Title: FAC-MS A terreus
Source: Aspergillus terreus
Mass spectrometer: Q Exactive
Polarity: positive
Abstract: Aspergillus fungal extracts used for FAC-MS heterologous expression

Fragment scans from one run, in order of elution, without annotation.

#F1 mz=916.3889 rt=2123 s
180.0658|1000
181.0692|41
210.0764|173
212.0921|142
225.0662|947
226.0699|48

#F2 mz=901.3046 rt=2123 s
180.0657|665
210.0763|1000
212.0919|92
225.0661|843
226.0695|45
242.1025|93

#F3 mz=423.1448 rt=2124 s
105.0340|1000
134.0602|324
173.0963|546
203.0341|83
249.0661|842
250.0696|88
287.0703|52
317.1173|344
318.1211|57
329.1170|161
345.1119|103
364.1080|114
382.1187|547
383.1222|100

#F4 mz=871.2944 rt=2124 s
180.0658|1000
210.0764|72
212.0921|167
225.0662|856

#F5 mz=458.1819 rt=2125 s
173.0964|852
191.1069|1000
203.0342|494
275.0704|173
293.0810|262
309.0759|268
317.1175|192
329.1170|448
335.1276|317
345.1118|322
347.1277|319
353.1385|296
363.1227|564
391.1184|198

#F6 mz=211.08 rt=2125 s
95.0497|65
167.0579|73
180.0656|1000
195.0528|96
211.0797|154

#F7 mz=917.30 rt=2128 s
180.0657|1000
181.0690|98
196.0607|43
210.0763|298
212.0920|202
225.0661|888
226.0696|104

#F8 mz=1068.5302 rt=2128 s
210.0761|1000
211.0796|46
225.0659|330
242.1023|107

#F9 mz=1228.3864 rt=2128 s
210.0762|1000
211.0795|50
225.0660|315
242.1025|141

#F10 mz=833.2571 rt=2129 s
180.0659|106
196.0608|441
210.0765|173
214.0713|179
225.0662|1000
226.0698|67
228.0870|98
382.1192|42

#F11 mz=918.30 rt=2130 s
180.0657|1000
181.0690|257
196.0607|93
210.0763|656
211.0798|81
212.0919|207
213.0954|57
225.0660|931
226.0695|297
242.1026|53

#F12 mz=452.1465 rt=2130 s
196.0607|452
214.0712|130
225.0660|1000
226.0695|75

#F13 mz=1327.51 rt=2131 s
210.0764|1000
211.0798|49
225.0662|326
242.1027|148

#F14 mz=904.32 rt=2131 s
180.0657|631
181.0691|270
182.0709|61
210.0763|1000
211.0798|393
212.0815|104
212.0920|122
213.0953|62
225.0661|609
226.0696|336
227.0725|89
242.1025|93

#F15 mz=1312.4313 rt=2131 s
210.0762|1000
211.0796|117
225.0660|302
226.0696|48
242.1025|151

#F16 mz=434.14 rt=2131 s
78.0345|75
96.0449|74
106.0292|1000
120.0447|396
416.1244|130
434.1351|67

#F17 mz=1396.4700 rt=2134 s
210.0760|1000
211.0793|47
225.0658|314
242.1023|146

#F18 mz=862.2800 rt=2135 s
105.0340|149
160.0759|91
191.0817|68
210.0763|1000
211.0797|41
225.0661|323
242.1026|91
249.0662|122
279.1131|97
382.1188|266

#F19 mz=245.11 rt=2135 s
210.0765|164
211.0800|143
212.0815|1000
213.0843|214

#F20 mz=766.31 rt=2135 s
105.0339|44
210.0762|1000
211.0796|53
225.0659|361
242.1024|112
366.1237|48

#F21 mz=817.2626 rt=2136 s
180.0658|1000
212.0921|255
225.0662|589
242.1026|47

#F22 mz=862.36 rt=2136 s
105.0341|91
160.0760|50
191.0819|40
210.0765|1000
211.0799|52
225.0662|318
242.1027|93
249.0664|68
279.1134|51
382.1191|135

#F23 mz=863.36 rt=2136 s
105.0340|88
160.0758|43
210.0762|1000
211.0797|134
225.0660|321
226.0695|68
242.1025|87
249.0661|61
279.1130|48
382.1187|114

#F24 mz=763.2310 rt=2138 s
105.0340|660
134.0603|179
210.0763|112
225.0661|60
249.0661|642
338.1287|51
364.1080|81
382.1187|1000
383.1222|97

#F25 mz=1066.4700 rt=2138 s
210.0762|1000
225.0660|328
242.1024|103

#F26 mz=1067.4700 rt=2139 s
210.0763|1000
211.0797|118
225.0661|321
226.0697|46
242.1025|110

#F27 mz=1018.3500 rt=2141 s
210.0763|1000
225.0661|311
242.1025|103

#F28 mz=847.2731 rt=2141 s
210.0763|1000
211.0798|44
225.0661|330
242.1026|116

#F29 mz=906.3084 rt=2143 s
210.0763|1000
211.0797|53
225.0661|384
242.1026|105

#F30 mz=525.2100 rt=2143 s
59.0613|252
60.0817|174
173.0964|362
191.1069|133
210.0764|1000
225.0661|402
242.1030|61
283.0969|54
289.1228|72
303.0654|98
317.1174|149
329.1175|88
345.1120|234
377.1385|45

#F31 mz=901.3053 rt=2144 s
180.0658|734
210.0764|1000
211.0797|43
212.0920|215
225.0661|646
242.1026|87

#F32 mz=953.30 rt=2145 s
210.0764|345
211.0800|46
225.0663|116
470.1341|50
488.1440|1000
489.1474|74

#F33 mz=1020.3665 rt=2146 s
210.0763|1000
211.0798|90
225.0661|319
242.1025|448
243.1061|52
466.1621|63
847.2727|84
848.2759|53
931.3158|136
932.3184|73

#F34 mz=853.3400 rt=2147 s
210.0764|1000
211.0799|144
225.0662|322
226.0697|62
242.1026|105

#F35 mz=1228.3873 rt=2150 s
210.0762|1000
211.0796|49
225.0660|319
242.1025|136

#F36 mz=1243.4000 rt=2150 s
210.0763|1000
211.0798|42
225.0661|322
242.1026|132
382.1185|78

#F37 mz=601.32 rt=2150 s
72.0816|343
129.1026|44
148.0759|250
171.1494|42
210.0764|1000
211.0799|195
225.0661|412
226.0696|103
242.1025|68
246.1493|84
274.1804|317
286.1803|80
300.1600|70
318.1701|122

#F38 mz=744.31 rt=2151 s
210.0763|1000
211.0798|90
225.0661|365
226.0696|41
242.1026|70
279.0937|115

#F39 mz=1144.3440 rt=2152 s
105.0340|322
134.0603|73
249.0661|353
364.1078|58
382.1184|1000
383.1222|102

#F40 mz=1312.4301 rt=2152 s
210.0763|1000
211.0797|42
225.0660|303
242.1025|146

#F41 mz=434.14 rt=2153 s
78.0346|85
96.0450|82
106.0292|1000
120.0447|394
416.1247|148
434.1355|64

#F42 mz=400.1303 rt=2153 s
105.0340|1000
106.0374|86
120.0448|419
130.0654|292
134.0603|81
146.0602|51
249.0662|263
278.0934|42
281.0923|48
293.1117|49
324.1212|58
364.1079|238
382.1190|123
383.1221|44

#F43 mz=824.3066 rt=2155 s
130.0654|91
210.0764|1000
211.0799|50
225.0662|335
242.1026|101
382.1191|54

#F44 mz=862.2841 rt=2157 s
105.0340|53
210.0763|1000
225.0661|332
242.1026|108
382.1189|87

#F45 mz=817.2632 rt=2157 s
180.0658|1000
181.0692|43
210.0766|57
212.0921|293
225.0662|503

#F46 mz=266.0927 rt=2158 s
225.0660|1000
226.0694|61
249.0660|531
266.0927|235

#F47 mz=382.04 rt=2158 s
105.0339|1000
134.0602|388
249.0660|868
250.0695|45
338.1284|47
364.1079|110

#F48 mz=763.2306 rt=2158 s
105.0340|662
134.0602|172
249.0660|611
250.0694|43
338.1284|54
364.1076|70
382.1185|1000
383.1220|127

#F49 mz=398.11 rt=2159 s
105.0340|1000
106.0373|47
120.0448|46
122.0604|44
132.0810|48
146.0602|156
233.0712|144
249.0661|201
261.0662|95
276.0770|85
292.1082|163
323.1180|134
339.1127|103
353.0918|49

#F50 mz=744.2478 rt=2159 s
210.0763|997
211.0797|72
225.0660|362
242.1024|81
279.0935|1000
280.0968|78

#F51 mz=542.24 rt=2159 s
173.0963|513
191.1068|1000
279.0655|104
291.0653|247
317.1170|139
323.0914|207
329.1170|113
335.1275|231
345.1121|382
347.1274|88
363.1226|726
364.1259|126
377.1385|109
395.1495|151

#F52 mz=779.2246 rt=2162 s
105.0340|1000
134.0602|146
210.0762|350
225.0660|123
233.0711|69
249.0660|595
250.0694|69
292.1083|67
353.0919|108
364.1071|53
380.1028|170
381.0867|177
382.1185|885
383.1220|149

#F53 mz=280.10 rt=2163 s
57.0708|72
149.0236|1000
150.0268|157
219.0573|54
280.0970|253

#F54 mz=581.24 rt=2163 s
83.0499|152
105.0340|89
130.0653|112
170.0604|76
196.1125|66
210.0762|69
382.1197|80
425.1511|96
434.1513|88
435.1322|103
449.1505|693
450.1539|121
503.1974|1000
504.2008|194

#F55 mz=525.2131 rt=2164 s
59.0612|597
173.0963|1000
191.1068|952
210.0761|471
225.0659|313
283.0972|193
289.1225|136
291.0655|365
303.0652|328
317.1170|353
329.1169|289
335.1277|348
345.1121|688
363.1227|437

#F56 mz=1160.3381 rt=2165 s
105.0339|390
134.0602|80
249.0659|376
364.1074|53
380.1029|71
381.0869|94
382.1176|1000
383.1219|130

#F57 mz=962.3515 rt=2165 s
105.0339|459
134.0602|131
210.0762|79
249.0659|482
338.1280|43
364.1078|64
382.1185|1000
383.1219|124
425.1499|66
435.1340|46
449.1502|206
503.1967|416
504.2003|52

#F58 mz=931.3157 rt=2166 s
210.0762|1000
225.0659|297
242.1024|108
382.1185|100

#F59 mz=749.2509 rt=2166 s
105.0340|170
120.0812|87
249.0661|260
368.1392|1000
369.1425|121
382.1190|242

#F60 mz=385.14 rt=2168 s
105.0340|576
106.0373|440
107.0407|67
120.0447|85
134.0602|203
135.0636|179
249.0661|1000
250.0695|640
251.0724|412
261.0661|73
278.0927|87
323.1177|89
366.1240|701
367.1271|468

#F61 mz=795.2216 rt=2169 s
105.0340|1000
120.0447|64
210.0762|156
225.0660|57
249.0661|489
353.0919|323
368.1394|90
380.1031|495
381.0867|481
382.0911|60
382.1191|189
383.1230|43
398.1144|70

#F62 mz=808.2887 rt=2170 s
105.0340|224
134.0603|41
210.0765|71
249.0662|203
368.1397|41
382.1188|1000
383.1221|107

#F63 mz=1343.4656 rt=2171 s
105.0340|257
134.0603|64
249.0660|294
364.1071|46
382.1184|1000
383.1219|120
425.1508|43
449.1504|124
503.1971|302

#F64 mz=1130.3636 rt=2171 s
105.0340|195
120.0811|73
134.0602|40
249.0660|284
368.1388|1000
369.1425|107
382.1186|602
383.1217|72

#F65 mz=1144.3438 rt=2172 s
105.0340|332
134.0603|76
249.0661|351
338.1287|41
364.1078|53
382.1176|1000
383.1222|105

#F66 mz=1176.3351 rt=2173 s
95.0498|48
105.0340|537
134.0603|73
249.0661|452
353.0917|138
364.1079|40
368.1390|48
380.1030|248
381.0866|305
382.1182|1000
383.1220|108
398.1143|88

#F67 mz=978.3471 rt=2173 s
105.0340|645
249.0660|454
353.0916|236
380.1028|424
381.0868|433
382.1184|281
398.1133|78
425.1503|108
435.1338|105
449.1504|475
450.1538|77
502.2128|67
503.1970|1000
504.1998|152

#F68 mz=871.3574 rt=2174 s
86.0971|125
105.0340|494
134.0602|94
159.0918|240
191.0814|52
191.1069|41
210.0763|83
249.0661|445
289.0969|78
338.1266|46
364.1076|54
382.1187|1000
383.1222|112

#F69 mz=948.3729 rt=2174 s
120.0811|77
210.0764|51
249.0661|123
368.1391|1000
369.1424|83
449.1502|70
503.1974|160

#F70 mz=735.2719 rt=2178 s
105.0341|51
120.0813|78
249.0662|183
368.1394|1000
369.1425|140
382.1186|74

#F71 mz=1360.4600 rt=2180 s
105.0340|262
134.0604|48
249.0662|275
368.1394|41
380.1028|54
381.0864|69
382.1185|1000
383.1220|236
449.1504|105
503.1972|318
504.2008|96

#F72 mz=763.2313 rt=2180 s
105.0340|677
134.0603|158
249.0662|559
338.1288|58
364.1082|80
382.1188|1000
383.1222|87

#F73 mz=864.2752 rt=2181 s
105.0340|341
134.0603|60
173.0964|59
210.0763|1000
211.0798|135
225.0661|337
226.0697|63
242.1025|94
249.0661|270
382.1188|512
383.1219|58

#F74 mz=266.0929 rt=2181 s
225.0662|101
249.0662|1000
250.0698|82
266.0928|424

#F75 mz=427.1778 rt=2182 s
105.0340|785
134.0602|191
203.0341|469
249.0661|749
250.0697|77
291.0656|67
293.0807|53
309.0760|127
337.0705|215
338.1284|62
355.0807|117
364.1078|75
382.1188|1000
383.1222|172

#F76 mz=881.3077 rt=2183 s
105.0339|165
155.0856|41
173.0962|1000
174.0996|53
249.0660|79
329.1169|59
345.1116|43
363.1223|52
380.1031|43
381.0873|49
382.1182|141

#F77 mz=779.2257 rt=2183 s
105.0340|1000
134.0603|135
249.0661|691
250.0698|48
338.1286|44
353.0919|144
364.1078|59
380.1031|206
381.0869|218
382.1187|870
383.1222|107

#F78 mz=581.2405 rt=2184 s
69.0707|58
83.0498|124
130.0655|89
170.0603|61
196.1126|66
425.1501|102
434.1518|87
435.1337|127
449.1503|542
450.1537|101
453.1449|59
502.2140|55
503.1973|1000
504.2006|238

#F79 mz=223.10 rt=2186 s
149.0235|1000
150.0268|43
177.0548|109
205.0862|311
223.0967|115

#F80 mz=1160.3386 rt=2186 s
105.0339|405
134.0602|76
249.0659|381
338.1282|41
353.0916|44
364.1075|50
380.1033|73
381.0869|95
382.1173|1000
383.1221|113

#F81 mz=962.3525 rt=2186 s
105.0340|514
134.0602|125
249.0660|520
338.1285|52
364.1077|79
382.1186|1000
383.1222|95
425.1504|62
435.1345|61
449.1504|224
503.1971|524
504.2005|52

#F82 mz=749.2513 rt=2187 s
105.0340|182
120.0811|87
249.0661|292
368.1391|1000
369.1426|101
382.1188|262

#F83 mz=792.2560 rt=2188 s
105.0340|638
134.0603|140
249.0661|572
250.0698|48
338.1273|48
364.1079|97
382.1187|1000
383.1224|123

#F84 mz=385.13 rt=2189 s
105.0340|435
106.0374|346
107.0412|61
134.0603|158
135.0636|136
249.0661|1000
250.0697|525
251.0727|318
261.0660|66
278.0928|92
323.1179|93
366.1240|684
367.1273|364
385.1277|46

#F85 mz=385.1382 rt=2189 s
105.0340|506
106.0373|370
107.0408|57
134.0602|171
135.0636|155
249.0661|1000
250.0695|566
251.0724|331
252.0748|49
261.0661|62
278.0927|69
323.1180|80
366.1238|675
367.1270|399

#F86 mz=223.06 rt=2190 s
149.0235|1000
150.0268|45
177.0548|117
205.0862|510
223.0639|41

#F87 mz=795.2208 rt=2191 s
105.0340|1000
106.0374|50
120.0448|56
249.0661|522
250.0697|61
353.0920|295
368.1395|251
369.1429|63
380.1031|438
381.0869|440
382.1185|356
383.1217|115
398.1146|77

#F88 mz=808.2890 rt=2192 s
105.0340|273
134.0603|41
249.0662|216
382.1187|1000
383.1222|93

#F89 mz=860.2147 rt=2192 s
105.0340|192
249.0661|88
364.1077|167
382.1186|1000
383.1221|114

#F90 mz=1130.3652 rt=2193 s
105.0340|182
120.0811|52
249.0660|278
368.1385|1000
369.1423|97
382.1184|612
383.1216|72

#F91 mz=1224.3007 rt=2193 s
105.0339|204
249.0660|127
364.1075|216
382.1182|1000
383.1216|149
